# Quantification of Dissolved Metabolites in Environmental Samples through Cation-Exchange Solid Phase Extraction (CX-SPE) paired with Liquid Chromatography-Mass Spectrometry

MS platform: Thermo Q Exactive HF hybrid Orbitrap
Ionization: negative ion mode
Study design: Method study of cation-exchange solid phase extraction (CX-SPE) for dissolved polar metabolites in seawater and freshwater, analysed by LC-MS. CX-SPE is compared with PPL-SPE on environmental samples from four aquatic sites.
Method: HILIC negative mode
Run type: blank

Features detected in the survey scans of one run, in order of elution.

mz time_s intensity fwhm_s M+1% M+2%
210.060 100 2.6e5 13 - -
239.072 100 2.5e5 6 - -
242.176 100 2.4e5 19 - -
189.078 100 2.3e5 16 - -
269.119 100 2.2e5 18 - -
179.107 100 2.2e5 6 - -
254.997 100 2.1e5 5 - -
241.054 100 2.1e5 16 - -
300.161 100 1.8e5 11 - -
251.104 100 1.7e5 5 - -
275.039 100 1.5e5 11 - -
251.129 100 1.2e5 22 - -
275.166 100 1.1e5 18 - -
195.102 100 1.1e5 18 - -
250.145 100 1.1e5 22 - -
270.078 100 1.1e5 6 - -
210.005 100 1.0e5 9 - -
134.059 100 9.9e4 6 - -
227.738 100 9.6e4 6 - -
359.151 100 9.2e4 17 - -
197.118 100 9.1e4 17 - -
94.029 100 9.1e4 6 - -
220.098 100 7.5e4 6 - -
205.051 101 3.4e5 16 - -
189.128 101 2.5e5 12 - -
173.035 101 2.3e5 6 - -
159.102 101 1.6e5 6 - -
289.018 101 1.5e5 10 - -
291.089 101 1.3e5 26 - -
198.020 101 1.3e5 5 - -
244.106 101 1.2e5 14 - -
185.097 101 1.1e5 18 - -
255.067 101 1.1e5 6 - -
223.044 101 1.1e5 12 - -
209.061 101 1.0e5 5 - -
249.056 101 1.0e5 4 - -
165.092 101 9.8e4 17 - -
181.051 101 9.2e4 17 - -
181.123 101 8.7e4 8 - -
223.113 102 3.6e5 8 - -
137.011 102 2.6e5 6 - -
108.021 102 2.1e5 9 - -
241.087 102 1.9e5 16 - -
265.018 102 1.5e5 10 - -
261.024 102 1.3e5 5 - -
122.024 102 1.2e5 5 - -
167.107 102 1.1e5 16 - -
109.016 102 9.8e4 5 - -
262.109 102 9.5e4 18 - -
302.104 102 8.2e4 10 - -
122.035 103 3.4e5 9 - -
144.056 103 3.3e5 14 - -
93.008 103 3.2e5 12 - -
173.083 103 3.1e5 6 - -
172.062 103 2.6e5 6 - -
146.072 103 2.6e5 17 - -
135.067 103 2.4e5 16 - -
116.025 103 2.3e5 16 - -
89.014 103 2.3e5 5 - -
162.078 103 2.2e5 7 - -
287.003 103 2.1e5 7 - -
121.040 103 1.9e5 19 - -
119.061 103 1.9e5 6 - -
161.083 103 1.9e5 8 - -
146.035 103 1.7e5 14 - -
187.113 103 1.6e5 12 - -
119.024 103 1.6e5 19 - -
190.073 103 1.5e5 19 - -
133.040 103 1.5e5 9 - -
217.051 103 1.5e5 10 - -
174.078 103 1.2e5 7 - -
216.089 103 1.2e5 16 - -
239.107 103 1.0e5 21 - -
161.035 103 1.0e5 5 - -
248.055 103 8.2e4 18 - -
139.076 104 1.7e5 6 - -
123.067 104 1.6e5 9 - -
235.134 104 1.5e5 20 - -
225.114 104 1.1e5 16 - -
161.097 104 3.1e5 11 - -
215.997 104 9.9e4 5 - -
168.066 104 8.6e4 8 - -
123.044 104 7.5e4 7 - -
197.028 105 2.6e5 8 - -
191.002 105 1.8e5 6 - -
164.035 105 1.7e5 6 - -
173.097 105 1.4e5 13 - -
197.061 105 1.1e5 7 - -
273.024 105 1.0e5 6 - -
229.051 105 9.6e4 12 - -
286.146 105 8.1e4 10 - -
195.030 105 7.8e4 11 - -
147.081 106 2.0e5 24 - -
251.035 106 1.3e5 5 - -
228.161 106 1.2e5 5 - -
171.081 106 1.2e5 18 - -
181.087 106 1.0e5 18 - -
340.066 106 1.0e5 9 - -
258.045 106 8.6e4 5 - -
268.988 106 8.1e4 5 - -
187.076 107 1.9e5 19 - -
199.077 107 1.7e5 12 - -
231.992 107 1.6e5 5 - -
170.118 107 1.0e5 8 - -
110.071 107 8.1e4 18 - -
156.996 107 7.7e4 10 - -
293.013 107 5.5e4 5 - -
249.077 108 2.7e5 22 - -
168.103 108 2.1e5 5 - -
227.071 108 1.8e5 23 - -
141.055 108 1.5e5 7 - -
155.107 108 1.0e5 13 - -
179.086 108 9.5e4 5 - -
250.109 108 8.1e4 13 - -
115.003 108 6.4e4 17 - -
206.119 108 5.8e4 6 - -
241.046 109 3.2e5 6 - -
167.034 109 2.4e5 5 - -
259.066 109 2.2e5 6 - -
164.071 109 1.9e5 7 - -
112.998 109 1.5e5 10 - -
157.065 109 1.1e5 14 - -
248.093 109 9.9e4 15 - -
192.103 109 9.6e4 20 - -
248.130 109 7.6e4 13 - -
176.079 109 7.2e4 12 - -
253.109 109 6.1e4 10 - -
151.039 110 2.7e5 7 - -
175.113 110 2.3e5 17 - -
181.066 110 1.5e5 7 - -
153.001 110 1.5e5 7 - -
272.019 110 1.1e5 16 - -
226.036 110 1.0e5 10 - -
282.045 110 8.1e4 8 - -
166.957 110 5.6e4 11 - -
214.051 110 5.5e4 7 - -
161.060 111 3.1e5 16 - -
107.049 111 1.8e5 7 - -
201.113 111 1.2e5 12 - -
258.009 111 1.1e5 5 - -
119.049 111 1.1e5 6 - -
159.081 111 9.6e4 20 - -
170.028 111 9.2e4 15 - -
218.082 111 7.0e4 13 - -
305.050 111 6.4e4 5 - -
145.086 112 2.7e5 5 - -
212.006 112 2.5e5 6 - -
251.003 112 2.5e5 6 - -
124.040 112 1.2e5 8 - -
185.061 112 1.1e5 19 - -
127.014 112 9.7e4 6 - -
213.056 112 8.4e4 9 - -
203.035 112 5.5e4 8 - -
148.040 112 4.8e4 5 - -
182.991 113 1.6e5 5 - -
219.012 113 1.1e5 7 - -
160.040 113 1.0e5 8 - -
242.013 113 9.2e4 5 - -
206.082 113 9.2e4 15 - -
165.030 113 8.2e4 5 - -
232.098 113 7.6e4 13 - -
297.154 113 7.5e4 25 - -
217.018 113 6.7e4 5 - -
318.135 113 5.8e4 6 - -
127.051 113 5.6e4 14 - -
227.733 113 5.5e4 9 - -
283.629 113 4.8e4 9 - -
159.067 113 3.3e5 5 - -
187.040 113 3.0e5 8 - -
185.028 113 3.0e5 8 - -
61.017 113 2.2e5 5 - -
229.063 113 1.8e5 22 - -
229.054 113 1.4e5 5 - -
181.033 113 1.4e5 7 - -
201.056 113 1.3e5 18 - -
238.018 113 1.3e5 13 - -
232.968 113 1.1e5 5 - -
126.055 113 8.8e4 15 - -
84.044 113 7.7e4 17 - -
160.062 113 7.5e4 10 - -
230.091 113 7.1e4 9 - -
200.072 113 6.6e4 8 - -
184.109 113 6.4e4 13 - -
223.061 113 6.2e4 6 - -
122.060 113 6.0e4 7 - -
208.098 113 5.1e4 13 - -
254.104 113 5.1e4 7 - -
123.067 114 2.1e5 10 - -
197.986 114 1.2e5 13 - -
226.072 114 1.2e5 7 - -
167.071 114 9.1e4 18 - -
174.056 114 9.1e4 12 - -
94.040 114 8.9e4 8 - -
224.013 114 8.3e4 13 - -
239.039 114 8.2e4 6 - -
61.003 114 7.8e4 13 - -
269.104 114 7.7e4 19 - -
215.093 114 6.6e4 8 - -
188.071 114 5.2e4 12 - -
169.033 115 1.2e5 5 - -
